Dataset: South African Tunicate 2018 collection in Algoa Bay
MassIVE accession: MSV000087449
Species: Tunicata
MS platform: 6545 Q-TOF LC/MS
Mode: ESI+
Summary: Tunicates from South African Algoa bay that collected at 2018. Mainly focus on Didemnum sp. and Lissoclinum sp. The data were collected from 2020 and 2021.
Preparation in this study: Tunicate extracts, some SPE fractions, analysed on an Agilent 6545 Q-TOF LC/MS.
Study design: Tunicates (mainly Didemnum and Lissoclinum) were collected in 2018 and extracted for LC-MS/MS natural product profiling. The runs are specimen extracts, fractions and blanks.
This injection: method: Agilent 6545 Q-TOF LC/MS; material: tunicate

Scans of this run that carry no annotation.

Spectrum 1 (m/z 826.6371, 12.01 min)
97.046=0.19
142.939=0.05
294.248=0.09
502.345=0.10
544.344=0.30
646.578=0.05
654.543=0.12
810.628=0.11
826.633=1.00

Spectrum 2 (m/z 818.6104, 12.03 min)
255.064=0.04
435.238=0.05
484.342=0.04
677.462=0.01
772.579=0.02
818.609=1.00

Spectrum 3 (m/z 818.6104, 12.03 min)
73.049=0.07
73.060=0.01
121.065=0.07
155.031=0.04
165.109=0.10
218.163=0.09
224.153=0.02
277.141=0.04
404.343=0.06
419.300=0.02
440.152=0.02
451.334=0.08
463.308=0.04
483.338=0.03
505.364=0.01
530.231=0.02
563.357=0.09
619.354=0.06
622.554=0.02
624.508=0.01
768.634=0.04
783.542=0.04
818.607=1.00

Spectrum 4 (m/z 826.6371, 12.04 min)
635.593=0.02
726.541=0.04
809.611=0.01
826.638=1.00

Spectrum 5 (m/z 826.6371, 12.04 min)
100.081=0.07
121.027=0.02
195.095=0.04
237.161=0.02
445.249=0.02
470.325=0.02
472.316=0.03
488.033=0.03
499.305=0.02
499.343=0.02
503.343=0.01
561.393=0.01
624.460=0.03
644.452=0.02
693.289=0.03
713.576=0.02
783.588=0.03
826.634=1.00

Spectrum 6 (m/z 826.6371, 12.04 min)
91.052=0.14
185.038=0.20
215.073=0.13
318.279=0.18
475.313=0.07
489.324=0.06
503.329=0.08
629.482=0.12
646.582=0.01
647.572=0.16
648.570=0.22
826.633=1.00

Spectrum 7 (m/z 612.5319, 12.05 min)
95.085=0.16
133.084=0.10
177.110=0.08
397.242=0.05
415.251=0.13
507.348=0.01
612.530=1.00

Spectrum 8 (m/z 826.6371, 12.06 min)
271.199=0.03
603.394=0.01
791.599=0.02
826.636=1.00

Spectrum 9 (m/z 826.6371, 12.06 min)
207.101=0.02
327.224=0.03
474.298=0.04
489.316=0.02
519.332=0.03
569.377=0.06
643.485=0.05
645.292=0.01
647.572=0.01
655.590=0.01
680.534=0.01
755.986=0.01
789.613=0.01
826.635=1.00

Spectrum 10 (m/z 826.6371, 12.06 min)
111.115=0.10
181.082=0.11
276.153=0.10
367.324=0.04
443.102=0.01
476.306=0.03
488.324=0.04
512.310=0.07
530.341=0.06
588.443=0.06
647.563=0.05
664.590=0.02
707.611=0.06
734.710=0.04
826.637=1.00

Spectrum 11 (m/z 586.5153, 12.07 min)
69.067=0.64
71.085=0.52
218.127=0.26
350.303=0.32
469.353=0.18
586.511=1.00

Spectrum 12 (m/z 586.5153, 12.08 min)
60.044=0.06
304.262=0.03
330.284=0.03
331.308=0.02
568.572=0.02
572.533=0.06
586.517=1.00

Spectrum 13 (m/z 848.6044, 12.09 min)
436.382=0.02
686.625=0.05
773.501=0.01
848.602=1.00

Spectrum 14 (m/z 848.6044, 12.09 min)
235.148=0.08
411.271=0.03
511.292=0.17
641.360=0.06
687.595=0.04
715.337=0.10
764.536=0.03
848.617=1.00

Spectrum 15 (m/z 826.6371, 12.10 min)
227.127=0.06
245.114=0.03
471.162=0.03
665.577=0.04
693.550=0.04
709.544=0.05
826.636=1.00

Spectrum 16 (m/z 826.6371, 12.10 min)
121.099=0.05
191.072=0.21
233.128=0.26
295.242=0.06
301.023=0.07
308.223=0.21
404.343=0.06
418.361=0.07
474.306=0.11
475.304=0.01
487.297=0.02
502.331=0.17
503.334=0.30
648.572=0.26
664.573=0.13
665.585=0.15
796.611=0.04
809.664=0.10
826.635=1.00

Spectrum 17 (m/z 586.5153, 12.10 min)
255.227=0.03
553.500=0.04
586.515=1.00

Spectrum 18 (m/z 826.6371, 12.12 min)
489.321=0.02
673.426=0.02
781.651=0.02
826.635=1.00

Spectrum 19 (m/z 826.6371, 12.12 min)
415.150=0.02
453.292=0.01
474.296=0.01
685.508=0.02
785.557=0.04
786.683=0.04
826.636=1.00

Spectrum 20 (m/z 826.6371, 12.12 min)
268.264=0.05
307.260=0.23
418.373=0.06
455.301=0.06
457.216=0.12
474.298=0.10
484.335=0.11
502.292=0.12
542.449=0.12
646.582=0.05
647.578=0.06
664.581=0.05
826.638=1.00

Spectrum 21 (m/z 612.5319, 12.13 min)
182.116=0.03
342.331=0.04
490.379=0.05
596.568=0.02
612.532=1.00

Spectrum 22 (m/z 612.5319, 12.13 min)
89.060=0.36
568.548=0.08
612.531=1.00

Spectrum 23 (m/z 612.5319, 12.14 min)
105.067=0.05
136.048=0.26
217.195=0.40
238.140=0.31
285.158=0.02
612.536=1.00

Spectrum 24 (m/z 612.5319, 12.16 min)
60.044=0.15
89.056=0.13
125.046=0.41
135.115=0.24
148.071=0.08
193.139=0.06
272.255=0.17
350.296=0.03
612.530=1.00

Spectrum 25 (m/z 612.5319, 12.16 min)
67.055=0.42
89.059=1.00
121.065=0.35
236.236=0.17

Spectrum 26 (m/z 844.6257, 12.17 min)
91.882=0.15
273.123=0.14
416.352=0.12
483.285=0.02
576.380=0.03
673.502=0.03
686.466=0.26
715.585=0.11
800.589=0.14
801.605=0.13
830.528=0.12
844.626=1.00

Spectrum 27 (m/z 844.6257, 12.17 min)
73.029=0.14
84.017=1.00
167.032=0.13
167.167=0.04
177.015=0.06
203.049=0.46
404.347=0.13
432.386=0.11
433.385=0.27
474.388=0.16
478.272=0.20
492.287=0.17
536.331=0.19
588.413=0.08
617.430=0.16
668.556=0.18
669.571=0.05
698.554=0.14
748.549=0.12
827.362=0.12
844.627=0.47

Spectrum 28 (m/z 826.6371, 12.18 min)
191.068=0.02
252.266=0.03
361.230=0.03
454.242=0.06
488.322=0.03
502.303=0.07
532.370=0.01
646.565=0.02
665.561=0.02
781.626=0.01
826.638=1.00

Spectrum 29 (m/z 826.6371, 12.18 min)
77.037=0.21
77.057=0.01
142.937=0.07
203.052=0.08
314.120=0.10
342.253=0.03
405.343=0.13
455.301=0.04
488.307=0.11
502.426=0.08
503.343=0.03
647.573=0.06
648.572=0.20
664.581=0.04
826.639=1.00

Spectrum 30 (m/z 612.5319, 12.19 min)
133.084=0.02
293.221=0.04
415.255=0.03
541.314=0.02
597.557=0.01
609.951=0.01
612.532=1.00

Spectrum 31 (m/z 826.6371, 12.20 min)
431.275=0.05
551.232=0.05
646.572=0.01
658.405=0.02
673.470=0.02
826.637=1.00

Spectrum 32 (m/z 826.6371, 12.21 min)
57.070=0.03
167.036=0.04
356.922=0.01
445.334=0.02
504.201=0.02
516.321=0.06
706.595=0.06
715.518=0.02
810.621=0.04
826.635=1.00

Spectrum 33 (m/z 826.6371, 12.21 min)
105.068=0.02
164.064=0.21
203.048=0.18
205.072=0.09
488.309=0.19
503.332=0.16
646.568=0.29
648.600=0.07
826.632=1.00

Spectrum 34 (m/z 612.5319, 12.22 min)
87.044=0.01
89.063=0.01
133.085=0.03
241.192=0.01
254.241=0.02
311.238=0.01
387.296=0.02
395.255=0.01
415.253=0.04
612.532=1.00

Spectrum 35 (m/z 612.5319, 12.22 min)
57.069=0.20
89.060=0.46
120.039=0.15
253.188=0.06
255.226=0.24
612.531=1.00

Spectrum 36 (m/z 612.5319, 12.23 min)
79.055=0.02
190.121=0.02
329.244=0.02
415.246=0.01
612.532=1.00

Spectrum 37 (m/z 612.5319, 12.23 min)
89.060=0.07
106.074=0.19
107.032=0.22
125.043=0.47
145.102=0.34
218.150=0.23
222.117=0.38
231.200=0.20
260.158=0.10
268.267=0.22
595.526=0.16
597.468=0.05
612.535=1.00

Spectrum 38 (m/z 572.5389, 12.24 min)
57.069=0.41
71.084=0.14
81.068=0.59
81.109=0.06
95.085=0.64
119.084=0.55
138.101=0.36
145.105=0.56
151.146=0.34
163.152=0.16
179.177=0.29
180.136=0.65
181.143=0.39
214.075=0.15
222.217=0.35
256.261=0.52
271.238=0.29
288.264=0.27
299.269=0.33
306.276=0.39
316.301=0.24
317.281=0.28
320.296=0.14
334.314=0.27
400.357=0.17
428.385=0.12
555.474=0.12
555.878=0.02
572.534=1.00

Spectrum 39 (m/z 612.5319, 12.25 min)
89.062=0.02
107.086=0.16
138.052=0.27
283.278=0.07
305.260=0.19
366.222=0.22
391.306=0.04
537.227=0.09
612.535=1.00

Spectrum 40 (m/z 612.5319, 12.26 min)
60.044=0.54
93.069=1.00
94.883=0.11
266.130=0.34
376.298=0.11
